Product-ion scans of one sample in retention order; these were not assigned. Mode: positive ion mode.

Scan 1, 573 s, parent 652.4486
383.1382 (12)
439.2029 (39)
440.2048 (9)
495.2648 (100)
496.2686 (30)
497.2705 (5)
551.3285 (65)
552.3290 (24)
553.3292 (6)
607.3879 (23)
608.3921 (12)

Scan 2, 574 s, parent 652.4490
383.1395 (8)
439.2050 (38)
440.2035 (10)
495.2643 (100)
496.2672 (31)
497.2714 (8)
551.3292 (38)
552.3277 (18)
607.3904 (16)
608.3905 (5)
649.7366 (6)

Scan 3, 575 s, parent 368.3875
116.1134 (5)
143.0756 (3)
164.0675 (4)
216.1030 (3)
283.3020 (3)
312.1649 (3)
324.3606 (3)
325.3642 (4)
348.3574 (5)
366.3813 (11)
368.3866 (100)

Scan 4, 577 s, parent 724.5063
124.0906 (6)
149.1025 (5)
256.2553 (5)
292.3076 (5)
318.3010 (5)
364.1726 (7)
455.1988 (15)
456.2122 (6)
495.2701 (8)
511.2605 (85)
512.2658 (33)
551.3242 (8)
567.2448 (6)
567.3232 (100)
568.3265 (19)
623.3859 (77)
624.3926 (36)
625.3982 (13)
679.4458 (76)
680.4508 (26)
681.4473 (13)
685.4253 (8)

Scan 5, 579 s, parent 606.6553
118.1206 (3)
168.1427 (3)
198.2269 (3)
267.2658 (13)
282.3174 (5)
284.3327 (3)
296.3309 (9)
298.3098 (4)
300.3224 (4)
323.3354 (4)
327.3412 (3)
328.3650 (4)
340.3942 (7)
352.3913 (7)
354.2685 (3)
356.4005 (3)
520.5905 (3)
590.6625 (5)
591.4931 (2)
603.4954 (3)
604.5416 (3)
606.6556 (100)

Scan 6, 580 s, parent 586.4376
306.1260 (4)
362.1870 (13)
418.2492 (47)
419.2532 (11)
474.3115 (100)
475.3141 (30)
530.3743 (31)
531.3779 (11)
586.4361 (7)

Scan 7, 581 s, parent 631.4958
362.1895 (4)
418.2495 (21)
474.3123 (100)
475.3152 (31)
530.3753 (72)
531.3787 (26)
532.3823 (4)
586.4379 (37)
587.4418 (15)

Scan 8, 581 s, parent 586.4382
362.1866 (17)
418.2488 (46)
419.2547 (11)
474.3122 (100)
475.3163 (30)
476.3176 (4)
530.3740 (32)
531.3779 (10)
586.4363 (7)

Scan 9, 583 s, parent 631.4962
265.1862 (5)
324.2052 (6)
362.1811 (5)
418.2512 (29)
419.2641 (7)
474.3134 (100)
475.2618 (4)
475.3129 (33)
476.3156 (5)
530.3188 (7)
530.3759 (65)
531.3785 (27)
532.3759 (7)
586.4429 (30)
587.4466 (15)
588.4469 (6)
629.5562 (5)

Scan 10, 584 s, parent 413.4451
109.1063 (7)
119.0845 (9)
124.0865 (7)
132.0992 (6)
156.1387 (6)
199.1525 (7)
242.2451 (7)
282.3292 (13)
283.3245 (7)
284.3283 (8)
285.0753 (6)
295.2916 (10)
314.3050 (6)
323.2263 (7)
354.3721 (7)
368.3862 (100)
369.3951 (13)
370.3800 (7)
382.3941 (9)
394.4376 (34)
410.4637 (23)
411.4751 (18)

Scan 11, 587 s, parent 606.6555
102.0910 (3)
209.1164 (3)
226.1455 (4)
237.1100 (4)
267.2649 (3)
282.3135 (13)
283.3202 (2)
284.3265 (5)
296.3308 (7)
323.3286 (6)
324.3427 (3)
326.3755 (6)
327.3881 (3)
328.3520 (3)
340.3857 (3)
352.3905 (7)
539.4470 (2)
590.5889 (2)
590.6376 (5)
604.6393 (5)
604.6880 (5)
606.6564 (100)

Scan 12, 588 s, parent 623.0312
204.9741 (8)
247.9312 (6)
267.9439 (5)
289.9429 (12)
290.9315 (5)
300.3257 (12)
331.9542 (16)
351.9594 (13)
352.9380 (6)
353.9534 (5)
393.9692 (17)
413.9784 (11)
414.9676 (7)
415.9721 (19)
455.9880 (24)
475.9914 (17)
477.9861 (39)
540.0056 (97)
541.0082 (11)
558.0169 (27)
620.7047 (64)
623.0317 (100)

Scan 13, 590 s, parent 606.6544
161.0874 (2)
177.1652 (2)
209.1529 (2)
231.1781 (2)
267.2672 (4)
282.2848 (2)
296.3300 (7)
312.2981 (3)
322.2718 (3)
323.3340 (5)
324.3361 (3)
327.3838 (2)
328.3615 (2)
338.3838 (2)
352.3831 (7)
352.4148 (3)
356.3859 (3)
590.5269 (3)
590.6505 (3)
604.6331 (2)
604.6813 (3)
606.6533 (100)

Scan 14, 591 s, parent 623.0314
168.0030 (5)
289.9429 (5)
300.3250 (7)
331.9545 (13)
333.9514 (6)
351.9565 (8)
353.9557 (6)
391.9790 (5)
393.9677 (18)
413.9767 (13)
415.9719 (16)
455.9886 (26)
457.9804 (6)
475.9912 (18)
477.9912 (30)
494.0086 (5)
540.0074 (91)
541.0079 (13)
558.0168 (24)
620.6274 (5)
620.7044 (65)
623.0327 (100)

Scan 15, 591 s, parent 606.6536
98.0994 (3)
177.0901 (9)
191.1053 (5)
263.1686 (3)
267.2656 (9)
282.3163 (8)
284.3217 (5)
284.3484 (4)
286.3184 (3)
296.3264 (10)
298.3118 (3)
312.2943 (3)
323.3322 (8)
325.2057 (3)
340.3899 (6)
341.3983 (5)
352.3960 (9)
354.3819 (3)
479.2683 (19)
590.6425 (5)
604.6496 (6)
606.6533 (100)

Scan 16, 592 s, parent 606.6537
126.1326 (2)
164.1467 (2)
177.0875 (9)
178.0945 (2)
196.0989 (2)
237.1153 (3)
239.1229 (2)
250.2023 (2)
267.2660 (9)
268.3013 (2)
278.2162 (2)
321.2266 (2)
323.3322 (10)
328.3554 (6)
340.3897 (3)
352.3887 (10)
479.2700 (17)
480.2225 (2)
480.2725 (4)
590.6621 (3)
604.6276 (5)
606.6547 (100)

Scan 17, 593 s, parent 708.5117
383.1357 (9)
439.2018 (75)
440.2183 (6)
441.2105 (8)
495.2136 (6)
495.2671 (81)
496.2686 (30)
497.2654 (6)
551.3282 (100)
552.3331 (43)
553.3340 (5)
554.3409 (4)
607.3922 (47)
608.3964 (22)
609.4114 (5)
663.4503 (15)
664.4616 (11)

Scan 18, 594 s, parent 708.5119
175.0139 (6)
307.1017 (4)
327.0789 (7)
383.1387 (11)
384.1449 (4)
439.2020 (61)
440.2027 (13)
495.2630 (88)
496.2688 (36)
497.2648 (4)
551.3286 (100)
552.3334 (29)
553.3347 (12)
607.3941 (45)
608.3932 (9)
663.4509 (8)
664.4677 (5)

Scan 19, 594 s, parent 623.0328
267.9424 (9)
269.9366 (10)
289.9453 (10)
291.9399 (9)
300.3211 (17)
311.9486 (6)
331.9521 (10)
351.9598 (15)
391.9756 (8)
393.9642 (23)
413.9772 (14)
415.9696 (16)
455.9932 (19)
457.9799 (7)
475.9867 (20)
477.9860 (38)
478.9849 (8)
540.0038 (100)
541.0133 (11)
558.0143 (18)
620.7067 (68)
623.0284 (94)

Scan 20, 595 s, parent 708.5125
383.1406 (9)
439.1989 (55)
440.2116 (17)
495.2670 (71)
496.2688 (26)
497.2758 (4)
551.3264 (100)
552.3286 (15)
553.3317 (6)
607.3873 (46)
608.3972 (17)
609.4008 (7)
663.4614 (7)
664.4626 (4)

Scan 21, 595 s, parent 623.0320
125.9919 (7)
267.9458 (5)
269.9414 (8)
290.9223 (9)
300.3236 (11)
329.9579 (5)
331.9527 (11)
333.9443 (7)
351.9582 (8)
353.9566 (8)
393.9686 (21)
413.9753 (20)
415.9734 (14)
455.9887 (24)
457.9831 (13)
475.9907 (29)
477.9915 (31)
540.0069 (100)
541.0034 (14)
558.0178 (24)
620.7070 (60)
623.0318 (78)

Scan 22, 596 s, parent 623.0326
167.9991 (7)
245.9415 (6)
267.9404 (10)
287.9503 (8)
289.9403 (8)
290.9246 (5)
300.3225 (8)
331.9497 (10)
349.9711 (6)
351.9551 (7)
393.9715 (22)
413.9802 (14)
415.9716 (21)
455.9878 (22)
475.9945 (20)
477.9913 (47)
540.0067 (95)
541.0089 (19)
558.0147 (26)
559.0235 (8)
620.7043 (62)
623.0325 (100)

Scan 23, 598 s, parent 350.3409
95.0852 (4)
129.0732 (3)
136.0572 (3)
167.9794 (3)
212.1985 (3)
216.1123 (3)
286.2509 (3)
348.2589 (3)
350.3409 (100)

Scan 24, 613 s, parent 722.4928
439.2024 (9)
495.2649 (42)
496.2705 (14)
551.3282 (37)
552.3302 (15)
607.3906 (28)
608.3945 (11)
663.4534 (14)
664.4597 (6)
685.4353 (100)

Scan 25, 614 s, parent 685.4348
685.4337 (100)

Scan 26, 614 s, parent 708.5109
439.2020 (20)
440.2038 (4)
495.2643 (95)
496.2675 (34)
497.2701 (5)
551.3262 (100)
552.3305 (39)
553.3294 (7)
607.3879 (86)
608.3907 (33)
609.3966 (8)
663.4521 (45)
664.4543 (21)
665.4570 (5)

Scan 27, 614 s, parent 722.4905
439.2034 (11)
495.2648 (55)
496.2687 (18)
551.3278 (55)
552.3311 (19)
607.3909 (37)
608.3943 (16)
663.4538 (15)
664.4557 (8)
685.4346 (100)
686.4454 (4)

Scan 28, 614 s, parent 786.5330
123.0918 (15)
124.0880 (100)
125.0856 (12)
439.2034 (5)
495.2668 (21)
496.2707 (6)
551.3281 (26)
552.3383 (4)
607.3913 (25)
608.3937 (8)
663.4575 (14)
664.4510 (4)

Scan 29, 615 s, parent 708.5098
439.2019 (16)
495.2647 (81)
496.2678 (26)
497.2709 (5)
551.3268 (100)
552.3307 (34)
553.3354 (6)
607.3889 (76)
608.3942 (32)
609.3983 (7)
663.4523 (47)
664.4572 (23)
665.4595 (7)

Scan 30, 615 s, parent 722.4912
439.2020 (8)
495.2645 (44)
496.2682 (12)
551.3259 (41)
552.3320 (14)
607.3896 (32)
608.3929 (12)
663.4523 (14)
664.4568 (9)
685.4346 (100)

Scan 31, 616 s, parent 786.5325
123.0934 (12)
124.0881 (100)
125.0840 (11)
495.2657 (18)
496.2664 (4)
551.3251 (28)
552.3294 (6)
607.3867 (17)
608.3940 (6)
663.4532 (13)

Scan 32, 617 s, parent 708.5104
439.2006 (18)
440.2063 (5)
495.2644 (94)
496.2677 (28)
497.2725 (5)
551.3270 (100)
552.3309 (36)
553.3355 (6)
607.3902 (79)
608.3938 (32)
609.3979 (7)
663.4536 (46)
664.4570 (20)
665.4594 (5)

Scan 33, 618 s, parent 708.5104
439.2036 (20)
440.2061 (5)
495.2653 (99)
496.2696 (30)
497.2701 (7)
551.3276 (100)
552.3315 (35)
553.3337 (6)
607.3908 (75)
608.3940 (31)
609.3970 (6)
663.4542 (39)
664.4578 (20)
665.4575 (4)

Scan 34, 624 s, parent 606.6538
109.1041 (3)
231.1276 (3)
233.1303 (3)
267.2678 (7)
268.2746 (3)
270.3056 (3)
276.2591 (3)
282.2800 (5)
282.3203 (3)
283.3051 (3)
284.2839 (3)
296.3250 (5)
323.3256 (6)
328.3517 (4)
337.3432 (3)
340.4023 (3)
352.4021 (3)
590.6599 (4)
603.4198 (3)
604.6132 (3)
604.6625 (4)
606.6564 (100)

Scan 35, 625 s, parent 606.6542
109.0988 (6)
151.1456 (3)
163.1508 (3)
229.1563 (3)
235.1293 (3)
262.2531 (4)
267.2674 (5)
284.2859 (4)
296.3279 (11)
305.2766 (3)
310.3084 (3)
314.3023 (3)
323.3277 (8)
324.3445 (3)
350.3648 (3)
352.3768 (5)
413.2474 (3)
515.4805 (3)
546.3852 (5)
603.5637 (3)
604.6382 (7)
606.6513 (100)

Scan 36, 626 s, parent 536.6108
281.2936 (3)
282.2780 (18)
283.2801 (3)
284.3305 (4)
285.3333 (1)
299.3056 (3)
300.3203 (1)
534.5935 (1)
536.6103 (100)

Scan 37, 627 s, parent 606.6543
123.0453 (4)
131.0883 (3)
166.0860 (3)
213.1622 (3)
237.1177 (4)
267.2678 (4)
268.2737 (4)
282.2844 (4)
282.3099 (4)
284.3303 (7)
296.3295 (12)
297.3292 (4)
300.3176 (7)
323.3275 (10)
324.3290 (3)
340.3991 (4)
352.3874 (13)
356.3860 (5)
562.4937 (3)
563.4361 (4)
604.6453 (7)
606.6506 (100)

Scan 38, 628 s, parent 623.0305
168.0009 (11)
191.9594 (10)
289.9457 (14)
300.3282 (19)
301.3254 (11)
329.9562 (10)
333.9468 (16)
352.9486 (10)
353.9587 (14)
393.9696 (24)
395.9726 (16)
413.9765 (10)
415.9709 (28)
455.9828 (24)
475.9922 (32)
477.9875 (40)
540.0038 (98)
541.0096 (12)
558.0117 (39)
620.6318 (12)
620.7023 (91)
623.0291 (100)

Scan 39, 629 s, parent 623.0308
125.9944 (10)
204.9747 (10)
284.3261 (9)
289.9540 (6)
300.3239 (23)
301.3295 (12)
331.9548 (9)
351.9593 (11)
354.9349 (10)
393.9719 (32)
395.9709 (7)
413.9683 (12)
455.9806 (34)
475.9945 (42)
477.9876 (47)
540.0073 (78)
541.0142 (11)
558.0082 (40)
559.0164 (8)
619.6750 (7)
620.7056 (100)
623.0333 (90)

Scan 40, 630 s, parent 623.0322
125.9940 (8)
184.9670 (8)
284.3437 (10)
290.0015 (7)
301.3240 (7)
331.9533 (9)
338.3690 (9)
340.3521 (10)
349.9748 (10)
373.9695 (8)
393.9678 (23)
395.9665 (8)
411.9808 (8)
415.9718 (13)
455.9893 (27)
475.9914 (17)
477.9851 (31)
540.0074 (90)
541.0109 (13)
558.0095 (34)
620.7076 (97)
623.0337 (100)

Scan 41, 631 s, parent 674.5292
161.1127 (6)
185.2063 (5)
264.2730 (5)
272.2946 (5)
291.1836 (6)
356.3813 (7)
371.1865 (5)
413.2747 (7)
438.2173 (7)
475.2796 (6)
606.5460 (100)
607.5415 (22)
608.5338 (17)
672.5874 (6)

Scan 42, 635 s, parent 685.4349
165.0944 (3)
245.0319 (3)
257.0827 (3)
359.2612 (5)
553.5126 (3)
559.4785 (3)
615.3893 (4)
615.4954 (43)
616.5005 (26)
617.4969 (9)
645.0294 (3)
683.4036 (3)
683.5394 (4)
683.5996 (5)
685.4344 (100)

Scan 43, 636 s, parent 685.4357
101.0741 (5)
184.8895 (5)
253.0349 (4)
257.2354 (4)
309.1325 (4)
313.2654 (4)
479.0482 (5)
611.1777 (4)
615.4171 (4)
615.5062 (51)
616.4979 (30)
638.5349 (5)
683.5737 (5)
683.6275 (6)
685.4336 (100)

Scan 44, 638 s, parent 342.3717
115.0418 (5)
159.0697 (6)
254.2849 (16)
256.3109 (6)
272.2948 (69)
273.2976 (11)
311.3475 (8)
340.3929 (100)

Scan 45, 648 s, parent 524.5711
157.1045 (6)
227.0635 (6)
239.2420 (7)
256.2893 (7)
268.3001 (21)
270.3164 (6)
282.3190 (16)
283.3130 (6)
284.3311 (8)
296.3236 (12)
323.3318 (9)
328.3542 (15)
329.3627 (6)
338.3743 (6)
352.3628 (8)
354.3714 (21)
355.3709 (6)
356.3873 (6)
370.3700 (23)
522.5634 (100)
522.5911 (83)
524.5737 (71)

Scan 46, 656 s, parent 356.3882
282.3178 (12)
300.3245 (92)
301.3294 (15)
310.3489 (20)
311.3514 (6)
354.4091 (100)
356.3862 (5)

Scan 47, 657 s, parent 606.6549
142.1528 (4)
207.2124 (4)
267.2685 (11)
268.2718 (4)
282.2717 (4)
282.3173 (9)
283.3154 (4)
296.3327 (5)
298.3394 (5)
299.3523 (4)
300.3200 (9)
323.3328 (7)
328.3571 (9)
340.3986 (4)
343.2146 (4)
352.3680 (8)
352.3961 (10)
353.3921 (6)
372.1388 (4)
603.5094 (4)
604.6756 (5)
606.6538 (100)

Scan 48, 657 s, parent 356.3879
282.3151 (13)
300.3250 (100)
301.3284 (26)
310.3523 (5)
354.4104 (41)

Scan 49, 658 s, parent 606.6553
109.1068 (4)
137.0955 (3)
151.1503 (3)
245.1111 (3)
267.2692 (7)
282.3118 (4)
284.3284 (4)
296.3281 (8)
323.3312 (4)
324.3418 (5)
328.2949 (4)
328.3611 (8)
352.3564 (4)
352.3936 (6)
492.5137 (3)
565.4306 (4)
567.4096 (3)
589.6301 (3)
590.6824 (3)
603.5271 (3)
604.6447 (5)
606.6530 (100)

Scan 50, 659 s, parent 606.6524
124.0820 (3)
151.1511 (5)
231.0963 (4)
256.2625 (3)
267.2705 (5)
273.1480 (4)
283.3179 (4)
284.3389 (6)
296.3313 (10)
321.1292 (4)
328.3523 (11)
338.3849 (3)
340.3998 (4)
352.3874 (8)
354.3552 (5)
356.3824 (4)
362.1846 (3)
374.9915 (4)
471.1102 (3)
516.4492 (4)
604.6655 (8)
606.6556 (100)

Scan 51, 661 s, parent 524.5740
154.1626 (5)
240.2349 (5)
254.2869 (6)
256.3020 (5)
268.3048 (10)
282.3123 (6)
294.1752 (6)
296.2533 (5)
296.3300 (14)
328.3574 (11)
329.3495 (6)
336.3550 (6)
352.3631 (7)
353.3526 (5)
354.3739 (18)
355.3759 (5)
357.3942 (5)
506.5184 (5)
506.5701 (14)
521.5625 (5)
522.5901 (100)
524.5725 (50)

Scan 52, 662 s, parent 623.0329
282.3172 (9)
289.9436 (16)
291.9366 (8)
300.2892 (9)
300.3216 (29)
331.9621 (16)
338.3390 (9)
351.9641 (9)
371.9619 (13)
393.9710 (30)
413.9751 (22)
415.9788 (19)
455.9825 (18)
457.9833 (11)
475.9976 (30)
477.9934 (17)
540.0101 (64)
541.0173 (19)
558.0243 (18)
619.6450 (9)
620.7049 (100)
623.0286 (75)

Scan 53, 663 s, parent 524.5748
116.9678 (5)
151.1530 (5)
244.2707 (7)
254.2795 (5)
268.2980 (9)
270.3112 (9)
272.2753 (5)
282.3270 (8)
284.3293 (7)
285.3303 (7)
296.3358 (15)
298.3128 (5)
328.3589 (17)
329.3515 (13)
336.3571 (6)
352.3554 (7)
354.3687 (15)
356.3979 (6)
372.3836 (7)
506.5530 (6)
522.5942 (100)
524.5790 (61)

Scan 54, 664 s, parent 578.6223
107.9709 (6)
123.0405 (5)
169.0840 (6)
236.2360 (4)
239.2403 (9)
256.2676 (7)
270.3165 (16)
282.3089 (13)
295.2980 (10)
300.3245 (29)
301.3281 (12)
324.3650 (13)
325.3711 (5)
326.3716 (10)
338.3729 (9)
384.3274 (5)
444.4619 (5)
485.4282 (5)
534.4899 (6)
575.4261 (5)
576.6442 (13)
578.6233 (100)

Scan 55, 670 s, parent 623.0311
246.9278 (10)
287.9412 (10)
300.3249 (29)
301.2929 (9)
301.3298 (11)
308.9398 (8)
331.9528 (17)
393.9762 (11)
395.9604 (11)
415.9932 (7)
455.9851 (12)
457.9888 (13)
475.9939 (8)
477.9835 (20)
519.9937 (8)
540.0168 (41)
541.0042 (12)
558.0117 (14)
620.6341 (9)
620.7073 (94)
621.4279 (10)
623.0314 (100)

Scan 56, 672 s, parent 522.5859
95.0472 (5)
109.1080 (7)
115.9664 (6)
208.0529 (6)
226.2472 (5)
269.3044 (5)
270.3155 (13)
296.3244 (11)
300.3317 (4)
307.1136 (4)
313.3642 (5)
323.3296 (18)
324.3256 (5)
328.3521 (13)
335.2727 (5)
352.3857 (7)
356.3766 (5)
356.4102 (5)
370.3672 (14)
431.8215 (5)
478.9697 (4)
522.5893 (100)

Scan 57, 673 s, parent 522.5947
101.0597 (4)
117.9628 (3)
123.1193 (5)
146.9793 (4)
168.1411 (4)
191.1029 (3)
226.2516 (4)
245.2630 (4)
268.3011 (17)
269.3014 (11)
282.3105 (6)
284.3243 (14)
296.3315 (13)
301.3145 (4)
312.3609 (4)
323.3279 (14)
328.3525 (13)
356.3871 (5)
370.3618 (4)
507.5541 (3)
520.5822 (4)
522.5935 (100)

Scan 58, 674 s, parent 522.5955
149.1295 (4)
151.0499 (5)
153.1326 (4)
243.1670 (4)
249.1563 (4)
268.2996 (7)
282.3224 (4)
285.3551 (4)
296.3371 (24)
300.3321 (7)
312.3607 (4)
323.3319 (19)
324.3332 (8)
328.3314 (5)
328.3516 (7)
336.3591 (7)
352.3522 (9)
356.3813 (7)
382.3995 (5)
506.5645 (5)
520.5781 (15)
522.5909 (100)

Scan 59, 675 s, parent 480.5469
112.1130 (3)
133.9750 (2)
238.1263 (3)
240.0622 (3)
256.3063 (4)
302.1555 (3)
309.3191 (3)
323.1902 (2)
338.3825 (6)
356.3884 (21)
357.2729 (3)
357.3926 (8)
478.5392 (3)
480.5493 (100)

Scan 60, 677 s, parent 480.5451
118.1238 (4)
157.0823 (3)
186.1809 (3)
191.1826 (3)
197.0856 (4)
200.1978 (5)
228.2718 (3)
253.2281 (3)
256.3032 (4)
282.3106 (5)
284.3334 (7)
300.3196 (7)
338.3745 (7)
340.3574 (3)
340.3857 (6)
352.3574 (3)
354.3828 (3)
356.3912 (28)
357.3970 (6)
370.3663 (4)
430.2727 (3)
480.5500 (100)

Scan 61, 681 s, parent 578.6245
123.1187 (8)
239.2494 (6)
267.2666 (7)
270.3159 (8)
282.3103 (8)
284.3385 (9)
293.2058 (6)
295.2812 (6)
295.3070 (8)
296.3312 (9)
300.2935 (6)
300.3231 (44)
301.3318 (6)
308.3268 (6)
310.3073 (7)
310.3428 (9)
323.3275 (8)
338.3825 (11)
352.3966 (7)
575.3912 (9)
576.6396 (8)
578.6228 (100)

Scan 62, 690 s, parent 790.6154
187.0387 (7)
420.2731 (14)
421.2774 (8)
722.5565 (5)
722.6267 (100)
723.6289 (39)
724.6300 (11)

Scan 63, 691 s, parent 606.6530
121.0998 (2)
254.2907 (2)
267.2701 (3)
282.3146 (6)
284.2886 (5)
284.3315 (3)
296.3356 (7)
298.3144 (4)
298.3443 (3)
309.3319 (2)
310.3142 (3)
323.3369 (7)
324.3297 (3)
328.3541 (7)
340.3994 (3)
352.3578 (4)
352.3976 (9)
353.4145 (2)
590.6642 (5)
602.4504 (2)
604.6473 (5)
606.6535 (100)

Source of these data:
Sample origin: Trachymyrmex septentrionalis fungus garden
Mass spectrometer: maXis
Extract: dichloromethane:methanol 2:1
Method: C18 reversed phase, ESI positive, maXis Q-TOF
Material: fungus garden
Title: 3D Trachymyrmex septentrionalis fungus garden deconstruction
